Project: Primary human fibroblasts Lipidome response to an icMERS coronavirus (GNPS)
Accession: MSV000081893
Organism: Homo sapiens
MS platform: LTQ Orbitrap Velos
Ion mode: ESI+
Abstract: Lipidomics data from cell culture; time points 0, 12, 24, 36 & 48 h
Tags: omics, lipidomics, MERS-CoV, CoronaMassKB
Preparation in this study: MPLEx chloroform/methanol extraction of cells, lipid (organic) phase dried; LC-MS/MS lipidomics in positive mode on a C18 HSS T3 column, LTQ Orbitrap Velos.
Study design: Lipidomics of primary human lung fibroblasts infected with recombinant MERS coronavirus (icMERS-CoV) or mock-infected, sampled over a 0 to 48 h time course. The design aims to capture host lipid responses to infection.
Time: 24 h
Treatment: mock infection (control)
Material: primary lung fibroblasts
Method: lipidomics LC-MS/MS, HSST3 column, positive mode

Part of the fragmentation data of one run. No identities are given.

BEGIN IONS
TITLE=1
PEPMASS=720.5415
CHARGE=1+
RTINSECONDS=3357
184.0779 68
185.0696 9
577.6993 10
578.6692 18
579.6230 100
END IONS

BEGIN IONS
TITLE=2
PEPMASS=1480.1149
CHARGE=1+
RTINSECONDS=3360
577.5568 26
718.7565 34
719.6494 35
720.6974 38
734.2809 15
746.7534 15
760.6596 100
761.7676 74
762.6714 68
774.6584 11
END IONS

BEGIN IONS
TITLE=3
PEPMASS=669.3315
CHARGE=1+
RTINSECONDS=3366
277.2962 12
295.2729 100
296.1944 6
339.9985 33
650.6821 4
651.6926 14
652.3762 65
653.2867 4
END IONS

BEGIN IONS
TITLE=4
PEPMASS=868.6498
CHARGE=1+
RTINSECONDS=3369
246.0757 9
504.4382 15
586.4000 7
613.6387 10
683.6354 100
727.7004 17
808.7145 11
810.7129 33
850.7302 22
851.7719 12
END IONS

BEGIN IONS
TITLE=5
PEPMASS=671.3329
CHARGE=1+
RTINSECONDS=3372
277.2854 4
295.3371 42
296.2854 19
297.3626 18
340.1168 7
341.2218 4
342.0584 15
652.8549 9
654.2391 100
END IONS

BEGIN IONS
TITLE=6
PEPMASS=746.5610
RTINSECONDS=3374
184.0650 100
577.5905 3
603.6470 5
604.6378 13
605.6274 51
703.6903 4
END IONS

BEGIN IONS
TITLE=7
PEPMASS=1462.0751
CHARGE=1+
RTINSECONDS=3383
577.6266 70
578.6260 58
603.6706 100
604.6211 86
718.6403 44
719.6661 37
744.0026 8
744.6981 61
745.6624 62
END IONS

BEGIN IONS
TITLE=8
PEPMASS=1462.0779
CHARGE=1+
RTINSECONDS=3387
577.6112 63
603.6423 100
718.6279 38
744.6487 59
END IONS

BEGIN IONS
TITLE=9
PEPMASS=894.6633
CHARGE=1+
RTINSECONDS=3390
95.0854 5
146.9817 7
184.0728 100
185.0767 12
591.5306 15
604.6207 6
649.5074 7
709.6208 6
711.4332 10
802.4484 5
END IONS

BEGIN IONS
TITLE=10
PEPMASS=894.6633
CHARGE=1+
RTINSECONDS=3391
639.6902 17
709.7635 56
753.6840 25
761.7565 18
762.6956 34
763.7506 100
773.6294 18
835.6512 10
836.6746 43
876.6835 44
END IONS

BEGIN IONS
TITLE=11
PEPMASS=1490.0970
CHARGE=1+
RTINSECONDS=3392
124.9992 6
184.0727 100
265.2520 3
603.5329 14
604.5350 24
605.5394 9
END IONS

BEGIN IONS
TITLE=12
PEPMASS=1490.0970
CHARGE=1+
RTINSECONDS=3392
603.6150 64
604.6318 100
605.6228 47
744.0042 4
744.6603 36
745.6117 61
746.7050 36
786.7302 3
END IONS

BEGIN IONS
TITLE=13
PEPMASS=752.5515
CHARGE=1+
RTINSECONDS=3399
360.2648 16
361.2786 14
364.2892 14
365.2783 18
390.3236 35
392.3368 47
393.3033 59
394.3112 35
611.5877 100
734.6467 51
END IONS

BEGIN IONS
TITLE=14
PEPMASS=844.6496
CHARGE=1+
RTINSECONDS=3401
106.8954 5
184.0728 100
281.2472 11
283.2607 14
309.2776 14
325.0776 6
401.2617 7
734.9790 7
END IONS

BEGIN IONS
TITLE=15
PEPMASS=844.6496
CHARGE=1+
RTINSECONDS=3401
184.0553 13
283.2971 10
589.6589 8
659.7448 57
661.6805 6
703.6777 45
784.8162 5
785.7097 13
786.7515 100
826.9087 8
END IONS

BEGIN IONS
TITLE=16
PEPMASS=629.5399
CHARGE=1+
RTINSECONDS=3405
269.2151 4
270.2352 5
341.3338 53
342.3263 100
343.3082 60
344.2442 3
611.7016 5
END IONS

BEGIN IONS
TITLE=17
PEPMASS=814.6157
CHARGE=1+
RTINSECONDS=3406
184.0750 100
185.0796 27
186.1033 13
673.6931 9
755.6198 14
771.6263 14
END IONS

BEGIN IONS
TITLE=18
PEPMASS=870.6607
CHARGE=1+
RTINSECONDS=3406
95.0854 5
109.1009 3
184.0727 79
246.0880 15
307.2620 73
309.2778 100
END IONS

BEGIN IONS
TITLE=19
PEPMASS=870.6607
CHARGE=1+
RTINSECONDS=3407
184.0884 9
246.0315 6
307.2095 56
309.2750 100
685.7896 22
729.7559 51
810.7040 9
811.7321 9
812.8287 13
852.8318 23
END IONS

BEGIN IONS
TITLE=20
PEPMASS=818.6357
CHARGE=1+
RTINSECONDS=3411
184.0297 36
563.6559 5
633.6768 100
677.6714 56
759.7058 23
760.7743 11
775.6986 22
800.8412 4
END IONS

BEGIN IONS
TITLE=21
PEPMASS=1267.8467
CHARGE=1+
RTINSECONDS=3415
494.4587 20
573.6448 17
681.4397 30
696.8158 17
1136.3883 19
1140.1512 22
1150.1062 31
1232.3182 32
1234.1223 17
1250.2615 100
END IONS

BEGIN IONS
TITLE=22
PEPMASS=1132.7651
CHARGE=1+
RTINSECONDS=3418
498.4433 48
506.3868 44
521.5195 28
527.4827 39
528.4264 38
714.7621 21
1029.8724 22
1074.9830 23
1115.1716 100
1124.5533 37
END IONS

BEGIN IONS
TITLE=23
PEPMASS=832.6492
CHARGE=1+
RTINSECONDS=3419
146.9814 31
184.0728 100
269.2466 3
309.2778 3
341.3047 3
627.5330 9
649.5136 50
773.5046 6
END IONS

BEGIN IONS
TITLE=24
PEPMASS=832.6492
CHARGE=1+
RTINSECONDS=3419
184.0421 5
649.6394 17
691.7227 5
773.6512 100
774.4147 5
789.6287 12
END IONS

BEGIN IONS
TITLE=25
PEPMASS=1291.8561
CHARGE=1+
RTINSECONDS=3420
622.2316 4
640.3685 6
689.5183 6
998.2330 18
998.8877 62
999.9363 67
1000.9407 100
1267.6906 5
1273.4843 5
1274.3065 17
END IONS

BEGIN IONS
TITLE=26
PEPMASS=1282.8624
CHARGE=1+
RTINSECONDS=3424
504.5895 75
786.9241 75
935.9606 95
983.0984 92
1080.2338 92
1095.0564 100
1099.7933 84
1182.2178 88
1248.0753 75
1265.2665 87
END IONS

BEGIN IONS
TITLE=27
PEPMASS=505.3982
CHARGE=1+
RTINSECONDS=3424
179.1520 6
235.1501 17
249.2925 6
266.2772 8
393.4461 16
417.3337 6
445.3269 6
449.5356 11
475.6523 6
487.5391 100
END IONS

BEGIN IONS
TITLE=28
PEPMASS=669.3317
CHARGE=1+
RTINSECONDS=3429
277.2873 8
283.2949 4
295.3193 75
311.3123 4
340.0639 23
482.5311 3
613.5399 8
650.7123 26
652.1951 100
END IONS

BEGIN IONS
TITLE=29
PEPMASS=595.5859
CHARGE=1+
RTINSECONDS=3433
537.6280 100
538.6367 4
539.4588 5
559.6357 3
576.8066 8
577.6446 29
578.5888 11
END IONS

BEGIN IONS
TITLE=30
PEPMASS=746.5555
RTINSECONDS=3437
184.0632 100
185.0320 12
186.0474 3
505.4109 4
604.6421 7
605.6357 26
END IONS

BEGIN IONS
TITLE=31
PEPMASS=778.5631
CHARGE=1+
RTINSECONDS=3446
184.0189 34
385.3053 19
386.2783 33
387.2987 24
389.3575 14
390.3181 34
392.3315 66
393.2994 100
394.3167 51
760.6659 71
END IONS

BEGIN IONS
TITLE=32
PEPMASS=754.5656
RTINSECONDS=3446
120.9659 36
164.0079 100
184.0729 18
365.2644 8
389.3044 23
390.3073 43
391.3106 33
591.5332 64
613.5154 91
711.4921 41
END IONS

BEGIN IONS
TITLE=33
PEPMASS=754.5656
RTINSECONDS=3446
364.3255 78
365.3077 100
366.2796 44
389.3477 23
390.3511 46
391.3621 33
613.6222 41
695.5913 14
711.5795 59
736.6770 43
END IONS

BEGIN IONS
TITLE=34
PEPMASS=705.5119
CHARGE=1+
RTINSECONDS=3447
184.0767 100
340.3093 27
341.3488 22
364.3244 53
365.3162 97
366.3390 72
392.4111 22
647.6397 32
686.6580 46
687.6772 56
END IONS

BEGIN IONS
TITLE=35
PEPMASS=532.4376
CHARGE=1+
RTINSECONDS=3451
222.1764 4
345.2260 4
346.3110 9
350.4158 4
406.4406 6
472.5519 4
476.5295 5
513.5919 14
514.5693 56
515.5119 100
END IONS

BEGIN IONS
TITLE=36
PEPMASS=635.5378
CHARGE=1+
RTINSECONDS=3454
307.3295 34
523.3949 11
579.4579 100
600.6404 5
616.8934 3
617.7127 11
618.6400 21
END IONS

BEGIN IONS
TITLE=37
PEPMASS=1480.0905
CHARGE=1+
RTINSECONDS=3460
392.3778 26
393.3445 16
703.7075 14
720.7043 77
734.6790 22
746.7511 20
760.7180 58
776.7465 49
777.6956 100
778.6840 69
END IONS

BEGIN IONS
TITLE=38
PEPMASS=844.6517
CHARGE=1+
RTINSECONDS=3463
184.0222 16
550.6560 3
589.6486 4
659.7094 100
703.7401 3
784.7777 3
785.7100 31
786.7819 6
809.8889 5
826.8774 9
END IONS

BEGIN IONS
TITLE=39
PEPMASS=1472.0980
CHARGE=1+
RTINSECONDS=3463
364.3281 5
628.8337 5
629.6682 100
702.5594 17
769.9578 9
770.6819 62
993.0472 9
END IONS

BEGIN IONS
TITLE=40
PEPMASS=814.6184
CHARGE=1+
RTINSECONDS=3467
184.0824 100
185.0511 27
186.0165 8
629.6747 8
755.6075 5
771.5961 20
END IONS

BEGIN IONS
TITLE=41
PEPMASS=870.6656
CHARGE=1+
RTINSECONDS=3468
184.0727 100
218.1500 7
246.0891 27
307.2614 15
309.2787 29
366.2358 7
518.9016 8
685.6053 8
848.6876 6
858.8010 6
END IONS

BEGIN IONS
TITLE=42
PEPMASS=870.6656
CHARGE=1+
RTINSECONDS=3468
307.3299 8
615.7589 11
685.7605 100
686.5394 9
729.7595 20
810.8899 9
811.7891 17
812.8295 54
852.8250 32
853.7888 10
END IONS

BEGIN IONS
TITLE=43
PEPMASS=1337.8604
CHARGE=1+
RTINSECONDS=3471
699.7539 24
770.8052 81
851.8738 36
1134.7986 100
1222.1550 46
1278.1154 29
1283.9833 28
1291.7428 33
1320.0121 86
1321.1876 95
END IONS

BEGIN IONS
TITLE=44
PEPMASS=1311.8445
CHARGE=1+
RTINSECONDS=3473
549.9086 8
732.1002 8
739.9724 9
744.6928 33
746.8071 100
774.7535 18
1108.8434 10
1251.6281 13
1280.0693 13
1294.1511 18
END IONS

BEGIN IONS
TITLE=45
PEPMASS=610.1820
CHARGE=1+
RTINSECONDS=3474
149.0446 17
221.0840 27
239.0945 16
281.0505 13
285.0090 28
299.0610 21
355.0692 100
400.9838 12
415.0356 10
418.9943 8
END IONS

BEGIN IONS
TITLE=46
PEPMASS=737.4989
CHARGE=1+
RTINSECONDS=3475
116.1066 4
123.1164 16
146.9814 4
184.0727 26
185.0764 8
186.0771 6
311.2933 8
368.3509 100
394.3672 4
END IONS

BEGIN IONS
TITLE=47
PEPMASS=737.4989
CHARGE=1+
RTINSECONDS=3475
184.1006 7
368.4382 100
613.6443 11
690.7350 6
719.7520 4
END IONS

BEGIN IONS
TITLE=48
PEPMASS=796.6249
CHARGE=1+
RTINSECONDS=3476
184.0553 47
613.6326 6
654.7173 4
655.7126 100
737.6410 38
END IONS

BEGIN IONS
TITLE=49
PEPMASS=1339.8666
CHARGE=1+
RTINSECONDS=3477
760.7994 14
771.7275 21
772.8956 16
773.7754 11
774.7838 100
800.7819 49
972.8271 15
1244.2402 12
1305.2710 18
1322.1261 21
END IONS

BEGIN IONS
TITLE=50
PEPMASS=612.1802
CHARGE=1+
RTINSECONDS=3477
149.0445 37
221.0838 41
239.0943 23
285.0088 45
287.0059 34
299.0608 25
301.0579 22
355.0691 64
356.0694 42
357.0665 100
END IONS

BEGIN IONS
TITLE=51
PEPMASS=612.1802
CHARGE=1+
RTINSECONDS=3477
221.1557 5
281.1221 5
283.1601 5
355.1827 78
356.1720 70
357.1107 100
357.7134 9
373.1769 6
579.2392 9
595.1974 6
END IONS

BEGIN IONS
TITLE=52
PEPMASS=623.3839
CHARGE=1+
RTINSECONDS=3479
399.1348 4
455.1968 32
511.2598 100
567.3215 22
END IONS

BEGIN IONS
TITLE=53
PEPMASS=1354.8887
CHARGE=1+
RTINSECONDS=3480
748.0262 19
750.8206 14
786.8539 100
787.8552 58
814.9540 15
815.6764 15
920.6105 12
984.9510 16
1170.3373 19
1337.1377 56
END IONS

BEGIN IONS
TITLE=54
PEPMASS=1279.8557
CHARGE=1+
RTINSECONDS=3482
612.6837 32
657.6379 26
659.5814 30
769.7847 40
813.3275 34
1118.2173 34
1131.5566 32
1220.1384 29
1222.4603 30
1262.1281 100
END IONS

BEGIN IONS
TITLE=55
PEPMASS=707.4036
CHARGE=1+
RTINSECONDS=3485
184.0370 32
322.0210 35
333.3849 30
351.3519 100
564.6187 4
565.6292 20
566.6734 8
688.9545 9
690.3071 62
END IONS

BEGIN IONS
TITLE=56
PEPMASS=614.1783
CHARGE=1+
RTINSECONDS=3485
149.0444 62
221.0837 44
223.0802 47
285.0086 51
286.0090 41
287.0057 96
301.0576 47
357.0664 100
358.0666 46
359.0640 60
END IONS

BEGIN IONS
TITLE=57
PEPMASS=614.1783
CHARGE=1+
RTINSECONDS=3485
283.0872 5
355.1328 23
356.1382 31
357.1185 100
358.1018 51
359.1104 61
373.1051 6
375.1265 4
581.1983 10
597.0292 9
END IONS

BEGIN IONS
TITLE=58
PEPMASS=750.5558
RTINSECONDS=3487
120.9655 8
164.0078 29
184.0728 100
185.0764 28
186.0770 27
361.2718 8
387.2880 24
587.5382 13
609.5207 10
707.4963 41
END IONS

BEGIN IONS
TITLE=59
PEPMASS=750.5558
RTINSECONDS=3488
184.0741 33
359.2779 14
364.3044 76
387.3776 33
390.3167 61
392.3512 50
609.7313 15
663.6023 31
707.6113 100
732.6036 38
END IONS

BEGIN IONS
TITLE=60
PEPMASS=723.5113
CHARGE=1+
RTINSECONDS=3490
183.9944 44
185.0732 16
186.1230 8
598.6819 8
599.5928 10
607.6271 6
608.5885 7
663.5061 32
664.5302 100
705.6016 13
END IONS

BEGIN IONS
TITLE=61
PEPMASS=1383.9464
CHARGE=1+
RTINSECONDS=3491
309.2956 16
549.5355 21
551.5935 12
639.9475 65
666.4330 24
746.7571 27
748.7805 19
800.7755 24
1020.8677 100
1183.0924 23
END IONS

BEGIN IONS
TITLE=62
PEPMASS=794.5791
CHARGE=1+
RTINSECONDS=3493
184.0226 73
526.4421 10
653.6282 100
735.6366 9
END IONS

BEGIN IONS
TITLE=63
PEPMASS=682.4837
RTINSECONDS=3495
261.2497 9
399.4334 8
400.3789 11
502.5855 13
520.5037 9
608.5306 13
621.7240 9
626.5557 8
664.7737 21
665.6817 100
END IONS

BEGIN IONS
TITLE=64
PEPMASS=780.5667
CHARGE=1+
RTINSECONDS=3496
387.3680 22
388.3770 36
389.3436 29
391.4457 4
392.3578 67
393.3622 100
394.3666 51
638.6576 5
639.6940 35
762.7032 27
END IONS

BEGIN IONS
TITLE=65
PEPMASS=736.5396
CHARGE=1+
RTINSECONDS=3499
124.9992 6
184.0727 100
185.0763 21
186.0776 9
294.3143 47
295.3180 48
296.3215 8
439.1993 7
495.2650 20
551.3247 12
END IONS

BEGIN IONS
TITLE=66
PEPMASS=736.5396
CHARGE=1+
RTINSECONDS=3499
184.0289 39
185.0061 12
295.3294 41
607.4044 5
663.5125 100
664.5259 3
718.7091 5
719.5739 4
END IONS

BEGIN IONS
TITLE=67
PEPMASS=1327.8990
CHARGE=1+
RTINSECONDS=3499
495.3860 34
496.3354 21
552.4304 31
607.4652 30
608.4817 28
609.5256 19
663.5525 40
664.5312 100
665.5529 53
762.7253 23
END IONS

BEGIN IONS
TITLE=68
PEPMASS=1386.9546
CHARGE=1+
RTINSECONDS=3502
725.5537 36
788.6787 47
822.1321 43
1021.9110 80
1034.9083 41
1183.0240 38
1184.0682 100
1185.0984 76
1195.9586 34
1368.3397 41
END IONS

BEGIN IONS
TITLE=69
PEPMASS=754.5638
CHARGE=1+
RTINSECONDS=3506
361.3129 13
362.3267 25
363.3344 17
392.3489 56
393.3456 92
394.3562 50
613.6346 100
614.2928 5
736.6539 38
END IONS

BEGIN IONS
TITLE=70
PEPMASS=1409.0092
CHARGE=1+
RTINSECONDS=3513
443.2205 27
541.4633 37
788.4491 28
798.5685 22
799.6056 24
880.0992 32
1051.6898 40
1352.2084 26
1377.3689 41
1390.7559 100
END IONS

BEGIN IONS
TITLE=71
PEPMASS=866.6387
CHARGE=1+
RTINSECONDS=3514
184.0682 100
185.0793 27
204.2257 10
262.0920 38
611.7897 22
681.6876 71
683.5453 6
779.7371 16
806.7603 22
849.0132 18
END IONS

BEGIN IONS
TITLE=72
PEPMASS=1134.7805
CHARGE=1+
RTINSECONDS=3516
587.8943 43
606.7958 32
612.6807 30
915.6925 23
970.8591 35
972.9243 38
1074.9426 26
1105.7986 53
1116.9988 100
1125.6864 46
END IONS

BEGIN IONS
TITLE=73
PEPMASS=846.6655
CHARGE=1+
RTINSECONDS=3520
183.9654 76
283.3065 23
309.3735 17
591.6682 17
661.7477 94
705.6759 100
786.7631 10
787.7469 44
788.7361 49
828.7968 10
END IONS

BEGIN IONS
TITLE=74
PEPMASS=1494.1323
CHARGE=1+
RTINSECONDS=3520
605.6526 62
606.6483 100
607.6227 46
745.8666 3
746.7274 34
747.6772 55
748.6449 28
END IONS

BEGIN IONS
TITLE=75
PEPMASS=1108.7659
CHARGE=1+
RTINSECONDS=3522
227.2023 20
532.3718 16
819.9675 17
832.9148 17
868.4773 20
923.9810 20
938.9634 23
967.6987 19
1073.0481 14
1091.3430 100
END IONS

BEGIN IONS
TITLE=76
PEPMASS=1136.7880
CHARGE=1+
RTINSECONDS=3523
309.3005 25
353.2144 11
683.0406 15
789.0525 11
872.8680 14
1051.1476 17
1067.2561 12
1101.0814 12
1105.1876 10
1119.0565 100
END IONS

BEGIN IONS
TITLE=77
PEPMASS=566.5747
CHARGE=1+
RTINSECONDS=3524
310.3855 15
548.7201 100
549.7119 28
END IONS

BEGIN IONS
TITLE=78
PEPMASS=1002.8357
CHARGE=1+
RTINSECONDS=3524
309.2777 23
311.2935 26
340.3925 100
END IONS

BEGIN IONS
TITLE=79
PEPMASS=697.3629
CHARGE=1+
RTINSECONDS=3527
305.3286 19
323.3522 100
340.0492 26
566.6979 9
678.7198 4
679.7457 17
680.4373 57
END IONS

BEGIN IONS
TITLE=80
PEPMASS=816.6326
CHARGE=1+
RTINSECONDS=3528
184.0208 100
184.9930 26
186.0691 10
685.6348 6
757.6638 10
773.6047 12
798.5825 3
END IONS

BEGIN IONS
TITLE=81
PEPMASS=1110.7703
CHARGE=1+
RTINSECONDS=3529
283.3013 20
494.5312 21
498.5372 50
605.6719 26
755.5491 27
838.9542 19
1004.6377 19
1074.8113 25
1079.0291 23
1093.0137 100
END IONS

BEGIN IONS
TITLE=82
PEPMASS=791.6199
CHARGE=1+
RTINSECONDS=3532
124.9995 3
184.0728 100
185.0765 33
186.0772 23
END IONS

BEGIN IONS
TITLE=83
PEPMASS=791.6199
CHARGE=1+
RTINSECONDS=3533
184.0474 100
185.0385 39
186.0294 28
187.0417 4
262.2438 5
264.2972 5
610.6716 6
611.7011 23
629.8110 6
END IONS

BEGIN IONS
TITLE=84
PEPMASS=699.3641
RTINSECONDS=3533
305.2916 15
306.3406 10
323.2856 76
324.3434 41
325.3100 44
340.0264 17
341.0124 11
342.0111 14
681.5677 46
682.3979 100
END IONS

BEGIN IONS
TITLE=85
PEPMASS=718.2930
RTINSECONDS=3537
184.0727 100
339.2885 7
340.2917 11
341.2943 7
577.5162 17
END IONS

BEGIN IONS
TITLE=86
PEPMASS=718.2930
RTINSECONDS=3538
184.0487 34
339.3283 21
340.3419 26
378.3425 94
379.3438 100
380.3124 15
393.3580 10
577.6414 72
699.6782 30
700.7034 14
END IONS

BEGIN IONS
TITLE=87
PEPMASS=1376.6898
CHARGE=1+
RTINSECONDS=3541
574.6816 22
790.6420 36
995.7860 42
1010.8911 87
1173.1162 57
1174.0015 100
1174.8290 38
1345.3499 27
1359.3809 26
1367.3929 32
END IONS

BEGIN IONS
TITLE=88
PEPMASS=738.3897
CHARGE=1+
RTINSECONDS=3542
361.3042 17
378.3278 63
400.4299 8
482.3562 15
558.6749 14
663.6041 18
665.6637 12
695.6732 100
719.7322 10
720.7094 34
END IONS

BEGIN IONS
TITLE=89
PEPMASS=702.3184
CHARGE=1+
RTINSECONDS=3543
339.3055 27
364.2679 100
365.1234 3
390.2886 10
392.3217 11
584.6938 5
683.9222 5
684.6667 21
END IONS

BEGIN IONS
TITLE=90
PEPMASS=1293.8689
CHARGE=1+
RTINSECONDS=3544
604.7845 61
928.8262 21
1090.9447 100
1099.8973 18
1161.8971 25
1220.0995 18
1223.0778 32
1234.1460 17
1235.2562 18
1276.4409 33
END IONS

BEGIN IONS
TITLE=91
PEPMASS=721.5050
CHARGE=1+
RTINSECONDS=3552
184.0714 100
184.9880 10
579.6506 9
580.6762 18
703.8866 3
END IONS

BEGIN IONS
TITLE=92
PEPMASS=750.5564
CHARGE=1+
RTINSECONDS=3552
364.3354 65
387.4760 31
390.3619 47
392.3794 39
607.7631 43
608.7341 30
609.6550 100
663.5767 21
707.7344 20
732.7317 38
END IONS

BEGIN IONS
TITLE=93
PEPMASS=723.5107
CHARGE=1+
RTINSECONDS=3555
184.0258 43
185.0645 14
598.6964 10
599.7024 37
663.5880 42
664.5497 100
667.5978 38
704.7634 15
705.6619 39
706.6833 25
END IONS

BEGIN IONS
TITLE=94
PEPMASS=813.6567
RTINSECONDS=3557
184.0816 100
185.0735 13
186.0327 4
628.7051 23
630.7078 4
726.6418 3
753.6649 5
754.7489 26
795.8663 14
END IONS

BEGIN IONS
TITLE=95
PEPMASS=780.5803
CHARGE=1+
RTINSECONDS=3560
387.3862 4
388.3805 7
389.3847 5
390.3632 7
392.3781 14
393.3641 18
394.3716 9
639.6587 100
721.6106 4
762.7404 8
END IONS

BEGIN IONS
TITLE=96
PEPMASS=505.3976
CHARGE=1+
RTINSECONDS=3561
267.3062 6
337.3377 6
365.4428 7
379.4111 6
421.4781 6
447.4179 8
449.4999 8
469.5105 10
486.5417 6
487.5378 100
END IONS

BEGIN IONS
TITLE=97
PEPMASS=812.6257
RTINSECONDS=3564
184.0640 100
185.0102 7
605.6089 4
627.6010 20
629.6992 9
725.6881 4
752.7136 14
753.6296 52
794.7419 12
END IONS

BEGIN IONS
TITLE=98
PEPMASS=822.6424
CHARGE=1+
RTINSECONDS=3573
184.0231 34
681.6843 100
762.7100 6
763.6625 23
END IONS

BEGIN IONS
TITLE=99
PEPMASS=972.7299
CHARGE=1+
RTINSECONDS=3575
111.9613 7
176.1589 7
184.0727 43
264.2680 100
281.0414 6
282.2780 10
630.6203 9
655.1543 6
661.2067 7
972.7189 38
END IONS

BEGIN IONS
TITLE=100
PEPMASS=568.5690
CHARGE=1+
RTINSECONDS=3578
266.2839 29
284.2945 78
296.3305 14
297.3340 6
300.3255 22
302.3052 9
312.3258 10
532.5411 8
549.5800 7
550.5527 100
END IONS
